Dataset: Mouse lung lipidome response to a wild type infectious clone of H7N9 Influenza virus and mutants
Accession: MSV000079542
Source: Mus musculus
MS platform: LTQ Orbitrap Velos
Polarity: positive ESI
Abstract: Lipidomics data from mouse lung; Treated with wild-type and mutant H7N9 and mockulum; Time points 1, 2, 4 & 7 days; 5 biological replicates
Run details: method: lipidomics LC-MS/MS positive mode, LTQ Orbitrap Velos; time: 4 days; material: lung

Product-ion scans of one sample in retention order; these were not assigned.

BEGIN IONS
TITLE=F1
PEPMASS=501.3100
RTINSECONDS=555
483.198 999
115.133 957
456.122 919
484.349 899
438.377 551
297.286 442
360.242 355
195.105 325
420.369 287
455.114 240
402.374 238
412.222 186
361.065 178
442.997 168
END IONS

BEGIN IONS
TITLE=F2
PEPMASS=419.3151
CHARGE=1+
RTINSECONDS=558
275.081 999
127.083 630
293.150 395
401.297 320
374.069 150
356.121 142
148.928 140
402.095 83
265.214 59
361.042 58
167.056 51
343.789 50
377.233 48
359.114 46
END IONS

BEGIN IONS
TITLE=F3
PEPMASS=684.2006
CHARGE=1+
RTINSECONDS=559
359.028 999
341.017 666
355.069 578
221.084 399
225.043 329
429.088 320
149.045 312
285.009 241
239.094 146
299.062 135
281.051 135
400.984 123
167.055 65
475.004 59
END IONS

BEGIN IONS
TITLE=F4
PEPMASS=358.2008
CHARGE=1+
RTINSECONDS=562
313.154 999
340.229 113
341.253 105
295.283 89
246.212 55
314.038 44
245.248 40
END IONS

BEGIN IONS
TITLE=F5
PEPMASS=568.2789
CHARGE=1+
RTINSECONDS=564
523.353 999
505.310 499
495.196 338
550.451 308
425.313 201
341.212 156
427.413 147
295.271 118
533.347 99
556.805 94
447.508 92
481.038 87
271.175 80
532.102 74
END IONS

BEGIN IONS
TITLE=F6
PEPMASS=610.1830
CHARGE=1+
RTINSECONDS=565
355.069 999
285.009 283
221.084 267
299.062 183
281.051 171
149.045 154
239.095 130
400.985 120
415.036 104
425.326 80
418.995 67
344.976 52
266.999 50
167.055 42
END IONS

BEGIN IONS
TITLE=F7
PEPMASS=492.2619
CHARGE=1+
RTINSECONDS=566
447.205 999
353.187 136
391.143 100
END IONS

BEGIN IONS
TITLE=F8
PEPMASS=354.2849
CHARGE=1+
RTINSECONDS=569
103.064 999
175.059 691
337.196 475
336.252 163
309.285 137
255.143 49
267.064 47
END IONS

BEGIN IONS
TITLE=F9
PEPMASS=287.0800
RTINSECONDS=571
177.058 999
269.125 441
270.143 179
226.969 177
242.081 173
225.022 85
187.118 62
241.233 60
205.199 59
245.200 51
171.014 45
229.113 43
231.098 42
251.233 36
END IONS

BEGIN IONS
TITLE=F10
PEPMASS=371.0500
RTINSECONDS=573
259.166 999
328.995 474
128.935 303
241.180 277
355.075 256
147.021 231
353.187 176
311.215 129
315.228 120
195.121 99
326.281 85
295.087 49
268.318 44
308.129 40
END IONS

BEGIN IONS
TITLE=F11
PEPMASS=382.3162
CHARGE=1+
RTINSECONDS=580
103.070 999
175.012 506
337.137 277
364.373 177
365.279 67
319.241 43
END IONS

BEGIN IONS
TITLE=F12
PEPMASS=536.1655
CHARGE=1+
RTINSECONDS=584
299.062 999
281.051 816
149.045 599
415.036 458
344.976 229
359.028 151
221.084 128
167.055 116
341.017 111
223.063 108
326.965 65
239.094 56
147.065 53
225.042 37
END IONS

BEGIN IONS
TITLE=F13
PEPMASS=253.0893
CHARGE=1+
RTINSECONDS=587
235.107 999
210.980 317
217.178 284
197.166 207
207.186 130
195.001 118
225.184 105
193.179 82
177.017 63
235.766 53
183.119 46
167.060 44
161.143 44
99.124 42
END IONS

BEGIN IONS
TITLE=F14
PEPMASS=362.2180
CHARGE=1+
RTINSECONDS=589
247.089 999
345.253 476
148.962 273
265.211 249
303.110 86
305.091 72
346.255 71
320.846 49
317.310 48
233.037 44
321.918 43
318.183 42
251.225 36
300.187 32
END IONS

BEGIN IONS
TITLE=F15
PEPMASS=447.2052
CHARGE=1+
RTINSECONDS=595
391.136 999
353.204 569
289.109 366
431.090 308
141.070 244
307.150 124
429.333 72
273.273 62
85.096 53
392.128 45
402.265 38
430.348 34
END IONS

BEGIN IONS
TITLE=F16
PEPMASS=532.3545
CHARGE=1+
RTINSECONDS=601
375.172 999
431.234 757
487.296 269
532.355 52
319.109 36
END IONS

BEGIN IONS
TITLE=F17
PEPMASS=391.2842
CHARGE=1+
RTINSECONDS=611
279.097 999
148.960 808
113.074 332
261.068 204
166.971 157
373.216 55
END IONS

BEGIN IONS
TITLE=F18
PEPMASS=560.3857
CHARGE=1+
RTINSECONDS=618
542.310 999
515.471 748
543.389 599
497.311 511
461.276 300
500.231 233
487.410 212
403.291 203
335.257 198
473.143 168
443.195 168
528.236 152
524.404 146
311.240 136
END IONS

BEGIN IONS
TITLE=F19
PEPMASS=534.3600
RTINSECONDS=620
489.307 999
488.376 185
433.255 176
432.249 78
489.913 49
END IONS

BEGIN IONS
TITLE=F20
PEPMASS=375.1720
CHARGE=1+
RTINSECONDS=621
319.109 999
263.047 601
375.172 439
END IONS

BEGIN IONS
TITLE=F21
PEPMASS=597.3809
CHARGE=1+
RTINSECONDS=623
579.232 999
580.172 583
552.528 313
561.213 260
534.172 246
499.406 235
521.732 192
539.482 184
411.337 178
524.264 172
553.490 172
562.036 156
538.452 155
550.032 152
END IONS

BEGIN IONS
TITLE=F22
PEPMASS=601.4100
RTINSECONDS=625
556.479 999
583.263 798
584.299 429
509.414 404
543.234 389
527.615 317
538.250 272
541.194 269
265.218 249
520.317 207
502.304 191
480.418 187
313.245 185
465.552 181
END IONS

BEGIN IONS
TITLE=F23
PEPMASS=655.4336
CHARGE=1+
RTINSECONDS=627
545.369 999
597.414 347
637.303 200
461.304 81
638.488 70
470.552 70
595.360 70
592.561 55
371.314 52
541.563 50
610.410 48
449.351 46
465.428 42
619.367 37
END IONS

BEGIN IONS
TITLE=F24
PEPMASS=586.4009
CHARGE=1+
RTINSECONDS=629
487.280 999
523.281 352
568.439 322
569.462 290
526.197 171
541.401 160
431.261 151
545.254 123
341.081 69
505.260 64
427.142 54
506.405 53
187.181 51
528.266 49
END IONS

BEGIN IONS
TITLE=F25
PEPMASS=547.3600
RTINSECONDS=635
502.295 999
529.235 236
362.287 162
547.364 91
487.213 89
488.420 72
530.378 71
489.311 71
449.128 52
405.259 42
END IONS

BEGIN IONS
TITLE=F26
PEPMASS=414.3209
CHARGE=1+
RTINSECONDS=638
211.141 999
355.320 479
193.148 399
369.192 383
145.001 286
351.324 232
217.169 178
235.257 147
337.358 143
123.078 136
95.023 99
109.148 92
111.051 89
397.295 85
END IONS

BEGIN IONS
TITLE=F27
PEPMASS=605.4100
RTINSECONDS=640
547.367 999
546.372 161
265.151 32
END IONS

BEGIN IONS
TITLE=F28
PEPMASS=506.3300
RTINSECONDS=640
461.221 999
433.240 883
377.178 511
489.303 502
376.176 322
432.238 265
353.188 48
375.175 46
END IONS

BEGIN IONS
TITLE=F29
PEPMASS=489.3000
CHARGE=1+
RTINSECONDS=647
377.178 999
376.175 640
321.115 226
320.113 216
375.171 104
433.241 97
319.109 66
432.242 31
END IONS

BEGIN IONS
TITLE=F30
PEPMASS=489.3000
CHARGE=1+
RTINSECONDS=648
433.169 999
432.216 291
377.113 107
433.916 68
376.138 62
END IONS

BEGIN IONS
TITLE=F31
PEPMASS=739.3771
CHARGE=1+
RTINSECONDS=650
554.493 999
694.324 839
722.350 502
676.638 412
703.405 328
721.560 274
493.381 271
660.722 266
679.476 252
606.684 246
533.545 245
641.651 244
545.411 242
681.455 235
END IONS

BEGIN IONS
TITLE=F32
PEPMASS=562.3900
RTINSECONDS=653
517.331 999
544.275 297
487.375 293
499.334 292
545.459 287
516.443 154
481.299 124
506.272 120
463.395 116
527.202 111
475.282 107
432.396 77
431.271 77
405.211 74
END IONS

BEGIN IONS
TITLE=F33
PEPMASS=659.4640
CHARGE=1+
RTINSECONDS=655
616.257 999
615.338 605
641.775 452
614.535 305
545.358 254
600.413 244
601.428 222
599.629 206
465.013 165
642.547 158
195.038 126
613.731 124
480.101 119
561.471 119
END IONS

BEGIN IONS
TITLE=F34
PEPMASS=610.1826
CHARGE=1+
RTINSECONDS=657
355.069 999
221.084 361
285.009 333
299.062 198
281.051 171
149.045 158
239.094 140
400.984 111
415.036 92
418.994 72
266.999 62
344.975 55
425.325 45
167.055 32
END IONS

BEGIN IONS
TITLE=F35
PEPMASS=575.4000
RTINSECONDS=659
557.382 999
488.371 587
558.345 503
477.791 458
539.236 408
530.379 402
512.320 365
519.354 352
540.490 310
545.728 310
517.389 301
263.201 293
432.263 259
406.430 253
END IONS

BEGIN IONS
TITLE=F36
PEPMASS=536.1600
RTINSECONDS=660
299.062 999
281.051 852
149.045 660
415.037 391
344.976 264
359.029 149
221.084 141
167.055 120
341.018 109
223.063 100
378.180 100
326.966 86
377.179 72
239.094 68
END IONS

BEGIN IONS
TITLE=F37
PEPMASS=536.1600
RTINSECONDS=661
519.084 999
503.061 350
281.012 235
490.317 114
491.271 70
489.297 32
END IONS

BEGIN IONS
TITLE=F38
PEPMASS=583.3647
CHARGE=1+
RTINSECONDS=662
482.226 999
481.203 552
565.402 360
527.291 278
538.283 243
525.326 175
520.517 126
566.391 108
547.399 107
496.884 94
491.388 88
524.402 86
523.218 80
507.313 75
END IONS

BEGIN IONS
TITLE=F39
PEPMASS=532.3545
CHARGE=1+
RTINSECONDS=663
375.172 999
431.234 757
487.297 257
319.109 47
532.354 43
END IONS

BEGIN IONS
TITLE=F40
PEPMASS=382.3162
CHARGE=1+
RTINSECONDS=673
103.049 999
175.075 713
337.170 571
364.176 288
365.159 107
319.134 103
338.044 61
347.220 44
322.217 41
340.836 32
END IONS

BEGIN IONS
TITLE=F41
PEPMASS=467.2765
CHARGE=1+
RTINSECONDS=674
449.347 999
450.267 435
422.421 292
421.484 229
404.220 182
411.199 153
407.184 151
431.187 149
409.033 135
379.343 113
437.713 107
426.213 88
389.706 83
458.969 81
END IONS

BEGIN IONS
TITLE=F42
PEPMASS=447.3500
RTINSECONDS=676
311.190 999
289.052 793
431.076 669
141.029 492
307.212 301
99.137 176
85.073 152
429.225 151
391.181 122
211.076 84
312.221 81
384.000 71
155.068 64
149.008 59
END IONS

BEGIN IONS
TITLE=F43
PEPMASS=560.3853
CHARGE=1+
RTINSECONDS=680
515.437 999
542.357 898
497.279 727
543.256 457
479.084 282
500.565 196
313.288 148
323.335 145
525.363 143
483.521 129
501.264 126
213.028 125
285.173 121
227.155 114
END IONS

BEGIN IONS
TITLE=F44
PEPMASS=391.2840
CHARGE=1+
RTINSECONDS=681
148.946 999
279.124 919
113.078 356
261.083 250
166.995 216
71.081 145
373.292 90
260.328 47
279.943 31
END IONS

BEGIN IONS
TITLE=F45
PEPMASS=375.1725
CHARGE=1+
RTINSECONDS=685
319.109 999
375.172 523
263.047 483
END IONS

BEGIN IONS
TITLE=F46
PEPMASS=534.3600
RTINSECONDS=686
433.240 999
489.303 745
377.178 585
376.175 471
432.237 427
534.362 294
488.299 101
375.171 99
431.231 37
474.872 34
195.002 31
END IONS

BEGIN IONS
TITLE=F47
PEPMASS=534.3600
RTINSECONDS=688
489.300 999
488.332 212
433.220 177
432.246 86
END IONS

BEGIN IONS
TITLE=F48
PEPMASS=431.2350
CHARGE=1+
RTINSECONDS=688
98.984 999
375.172 640
319.109 452
208.953 168
263.046 91
395.295 91
210.950 81
361.026 59
413.303 43
343.015 37
97.065 32
END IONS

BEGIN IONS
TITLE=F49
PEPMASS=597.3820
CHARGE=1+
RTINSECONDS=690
552.122 999
579.340 884
537.483 432
454.505 320
534.378 316
483.570 270
539.263 251
411.327 232
467.658 206
541.313 190
580.315 176
523.237 162
495.911 142
341.961 140
END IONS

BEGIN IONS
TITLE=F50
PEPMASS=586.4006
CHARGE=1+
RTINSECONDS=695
569.451 999
541.272 322
487.378 288
523.293 277
435.318 180
568.433 160
526.231 135
505.365 91
578.138 80
362.368 67
488.256 65
550.413 63
543.170 54
529.035 52
END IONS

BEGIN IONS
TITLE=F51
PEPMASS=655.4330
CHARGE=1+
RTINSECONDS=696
545.354 999
597.490 572
637.431 310
599.376 291
596.478 118
592.576 104
470.460 91
574.483 87
371.323 82
341.218 68
546.256 62
195.054 54
581.744 53
600.228 48
END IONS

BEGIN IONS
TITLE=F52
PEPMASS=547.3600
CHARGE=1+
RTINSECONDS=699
529.289 999
502.246 938
362.361 398
530.362 139
487.360 130
547.355 104
442.338 98
361.368 79
471.087 73
405.451 73
489.451 67
422.488 54
314.858 47
466.400 42
END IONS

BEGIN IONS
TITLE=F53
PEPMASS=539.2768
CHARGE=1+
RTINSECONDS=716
385.223 999
522.136 914
521.481 755
311.167 437
506.165 314
293.133 241
283.093 71
284.093 55
367.283 50
282.128 45
281.093 39
465.228 39
265.178 38
251.299 37
END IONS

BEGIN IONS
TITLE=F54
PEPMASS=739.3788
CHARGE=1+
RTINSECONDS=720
721.467 999
680.826 708
717.545 665
693.907 510
554.427 451
483.338 310
625.509 309
703.356 309
253.185 258
635.436 241
676.326 198
379.452 194
681.963 187
413.303 182
END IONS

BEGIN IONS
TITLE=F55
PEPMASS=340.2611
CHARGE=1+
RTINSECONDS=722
324.987 999
294.908 344
95.085 239
253.801 198
222.851 195
258.909 174
107.059 174
106.960 169
301.682 166
215.795 164
328.996 163
193.886 160
119.866 152
END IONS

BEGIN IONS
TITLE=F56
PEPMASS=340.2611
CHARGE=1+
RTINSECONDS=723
74.100 999
322.151 209
295.145 125
323.149 74
284.105 53
280.066 41
267.104 41
304.153 35
280.924 33
265.150 31
END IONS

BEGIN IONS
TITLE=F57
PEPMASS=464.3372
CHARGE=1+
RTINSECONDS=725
464.339 999
447.111 357
408.240 192
419.331 166
243.232 78
446.200 74
401.248 55
217.202 38
298.115 36
285.131 35
303.133 29
387.234 28
145.084 27
203.146 27
END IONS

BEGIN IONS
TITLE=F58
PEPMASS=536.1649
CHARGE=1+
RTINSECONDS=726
299.062 999
281.051 787
149.045 653
415.037 405
344.976 279
359.028 144
221.084 121
167.055 106
341.018 103
223.064 99
326.966 91
378.180 90
377.178 57
225.043 55
END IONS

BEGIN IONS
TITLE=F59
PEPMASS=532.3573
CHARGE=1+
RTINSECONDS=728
375.173 999
431.235 799
487.298 294
532.356 53
319.110 43
END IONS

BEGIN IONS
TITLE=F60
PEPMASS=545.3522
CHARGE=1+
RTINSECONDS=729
527.288 999
500.420 789
482.310 362
528.483 357
485.494 341
464.351 234
469.528 225
420.464 212
514.937 205
176.167 183
486.312 168
345.284 153
426.384 135
285.267 131
END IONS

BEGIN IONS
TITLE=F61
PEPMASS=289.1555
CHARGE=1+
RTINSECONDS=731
233.091 999
177.028 634
106.086 574
289.155 553
228.204 259
227.200 255
120.966 133
107.090 109
207.043 95
179.072 85
98.984 78
125.001 74
177.064 72
271.207 57
END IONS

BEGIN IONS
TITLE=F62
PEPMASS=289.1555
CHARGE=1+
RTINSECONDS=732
233.038 999
271.227 412
106.048 152
229.141 85
244.070 75
253.083 73
272.231 73
243.212 72
228.270 70
107.092 64
177.118 58
227.236 58
248.018 54
139.069 35
END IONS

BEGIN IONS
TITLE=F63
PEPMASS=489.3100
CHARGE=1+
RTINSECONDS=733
377.178 999
376.175 705
433.241 171
320.112 136
321.113 116
375.175 82
432.239 52
319.109 36
END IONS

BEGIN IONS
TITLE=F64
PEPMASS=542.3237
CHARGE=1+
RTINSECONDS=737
524.325 999
184.017 274
525.404 153
END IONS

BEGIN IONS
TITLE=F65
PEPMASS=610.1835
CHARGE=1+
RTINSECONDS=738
355.070 999
221.084 279
285.010 262
299.062 173
149.045 155
281.051 148
239.095 129
400.985 109
415.037 92
418.995 57
344.976 55
266.998 48
425.325 43
167.055 31
END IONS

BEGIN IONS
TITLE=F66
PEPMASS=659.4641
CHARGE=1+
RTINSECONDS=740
641.331 999
601.388 647
642.424 559
561.558 523
563.544 331
598.457 273
596.781 267
573.701 264
395.380 228
614.411 188
479.312 173
556.573 172
474.464 171
227.002 168
END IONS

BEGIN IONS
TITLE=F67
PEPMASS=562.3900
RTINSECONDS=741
544.475 999
517.298 662
499.345 455
487.297 425
545.462 263
481.060 241
503.105 216
463.517 180
341.292 143
502.153 139
449.173 119
441.156 116
518.228 103
229.187 86
END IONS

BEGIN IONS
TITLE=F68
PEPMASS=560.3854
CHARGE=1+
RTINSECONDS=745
515.398 999
497.330 603
543.314 493
542.358 492
488.328 377
501.779 351
500.171 339
517.202 305
525.189 292
487.393 281
388.155 270
524.318 264
479.347 233
444.259 211
END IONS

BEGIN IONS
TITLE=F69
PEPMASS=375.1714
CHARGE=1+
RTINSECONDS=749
319.109 999
375.172 528
263.047 476
END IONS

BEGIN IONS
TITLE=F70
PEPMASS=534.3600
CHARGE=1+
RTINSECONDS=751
433.240 999
377.178 961
376.175 774
489.303 465
432.237 415
375.171 158
534.359 97
431.228 65
488.299 56
320.108 33
319.104 30
END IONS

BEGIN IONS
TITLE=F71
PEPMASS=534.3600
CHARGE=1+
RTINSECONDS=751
489.335 999
488.393 384
433.265 188
432.270 126
487.379 34
END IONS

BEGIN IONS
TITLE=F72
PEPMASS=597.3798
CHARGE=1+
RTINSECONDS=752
579.438 999
552.415 883
449.221 443
537.538 360
554.159 302
551.514 289
494.304 272
580.279 257
553.278 251
534.625 246
356.248 204
363.237 165
568.030 155
541.222 148
END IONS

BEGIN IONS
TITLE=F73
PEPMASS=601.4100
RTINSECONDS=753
556.374 999
450.184 881
449.139 529
583.371 474
543.392 379
495.215 323
584.465 321
545.224 318
488.304 300
538.464 284
502.531 207
555.354 182
571.334 176
452.269 172
END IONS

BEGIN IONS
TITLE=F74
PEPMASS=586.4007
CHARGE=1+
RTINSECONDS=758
487.350 999
569.525 335
526.305 163
541.301 159
523.461 154
545.302 138
568.381 120
431.307 110
505.424 52
512.540 52
325.292 51
482.299 46
463.439 45
237.271 43
END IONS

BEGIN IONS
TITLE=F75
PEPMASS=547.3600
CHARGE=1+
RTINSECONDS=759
502.283 999
530.393 480
529.340 363
487.284 184
362.414 129
547.359 104
488.452 65
489.278 52
405.418 48
455.301 42
361.779 38
503.172 31
END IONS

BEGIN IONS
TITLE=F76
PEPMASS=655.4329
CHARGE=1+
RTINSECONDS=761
599.240 999
545.378 450
597.433 207
600.308 124
543.341 89
637.490 72
607.360 52
371.457 36
369.307 35
END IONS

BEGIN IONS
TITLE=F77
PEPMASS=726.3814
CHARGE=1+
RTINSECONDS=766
708.387 999
628.727 677
623.639 557
663.653 556
709.482 478
690.454 472
681.193 322
541.389 301
364.330 260
639.492 250
659.406 238
532.273 216
724.114 212
667.047 211
END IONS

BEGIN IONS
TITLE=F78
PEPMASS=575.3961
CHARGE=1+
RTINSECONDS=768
530.402 999
490.315 399
488.292 335
557.377 263
471.109 147
533.511 123
487.384 119
512.222 115
558.532 113
502.407 111
529.591 111
531.527 94
432.206 72
319.295 70
END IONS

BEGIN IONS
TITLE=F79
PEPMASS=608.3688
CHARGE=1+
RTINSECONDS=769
590.351 999
591.392 785
507.378 355
552.445 334
521.168 288
545.573 283
548.447 277
423.393 274
599.901 260
549.316 244
564.646 227
506.090 222
268.079 218
576.384 218
END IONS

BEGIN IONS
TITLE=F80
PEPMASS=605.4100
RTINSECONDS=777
547.367 999
546.418 195
265.215 64
560.518 50
587.461 33
END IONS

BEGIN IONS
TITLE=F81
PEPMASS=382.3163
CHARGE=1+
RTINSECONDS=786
103.026 999
175.086 578
337.244 351
364.233 282
365.228 76
322.266 66
324.151 65
325.245 54
326.211 50
347.419 38
319.279 32
END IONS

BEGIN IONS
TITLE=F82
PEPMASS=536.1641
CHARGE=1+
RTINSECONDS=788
299.062 999
281.051 850
149.045 604
415.036 494
344.976 235
359.029 156
221.084 140
341.018 132
167.055 116
223.063 103
239.095 70
147.066 64
326.966 63
225.042 36
END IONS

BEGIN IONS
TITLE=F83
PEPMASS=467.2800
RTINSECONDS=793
450.284 999
449.350 604
422.363 416
407.279 279
459.096 221
409.229 137
426.318 116
404.432 103
421.175 99
144.998 91
184.142 89
227.113 66
408.332 64
390.400 63
END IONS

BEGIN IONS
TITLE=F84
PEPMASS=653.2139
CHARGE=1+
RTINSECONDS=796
635.299 999
468.485 507
597.417 299
577.239 249
590.357 197
467.801 191
593.275 162
561.126 157
581.309 145
341.312 141
595.242 136
608.437 104
647.370 94
589.330 92
END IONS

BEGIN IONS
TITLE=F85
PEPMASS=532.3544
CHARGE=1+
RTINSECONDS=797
375.172 999
431.235 789
487.297 264
532.354 44
319.109 39
END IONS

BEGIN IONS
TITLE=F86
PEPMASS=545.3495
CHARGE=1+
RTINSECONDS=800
482.346 999
527.269 898
528.252 776
500.379 734
485.212 438
471.318 405
123.030 304
480.289 277
483.938 265
499.569 248
441.039 241
457.488 209
373.302 192
535.830 191
END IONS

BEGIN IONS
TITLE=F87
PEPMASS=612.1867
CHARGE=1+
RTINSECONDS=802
357.068 999
355.070 547
221.084 324
356.070 288
285.009 283
279.115 283
149.045 279
287.006 185
402.982 166
299.061 150
286.009 142
223.051 138
301.058 137
281.051 134
END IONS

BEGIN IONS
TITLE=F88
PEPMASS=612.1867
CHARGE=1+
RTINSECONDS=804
595.171 999
357.034 429
355.046 300
356.056 198
579.096 59
567.557 57
594.395 39
373.103 33
280.869 31
END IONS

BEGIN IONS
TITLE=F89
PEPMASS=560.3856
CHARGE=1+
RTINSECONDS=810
515.383 999
543.286 373
497.436 338
542.341 294
479.291 163
430.392 163
500.572 102
403.313 90
440.467 89
419.260 89
424.376 82
155.043 77
502.002 73
465.256 72
END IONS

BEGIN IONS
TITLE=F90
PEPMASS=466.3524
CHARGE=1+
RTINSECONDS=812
466.348 999
421.291 183
403.256 137
449.335 106
448.295 105
407.322 94
245.177 68
434.198 52
389.287 41
255.155 40
135.077 39
287.203 34
144.962 34
388.189 33
END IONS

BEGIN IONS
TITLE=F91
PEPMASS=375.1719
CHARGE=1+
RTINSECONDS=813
319.110 999
375.172 508
263.047 494
END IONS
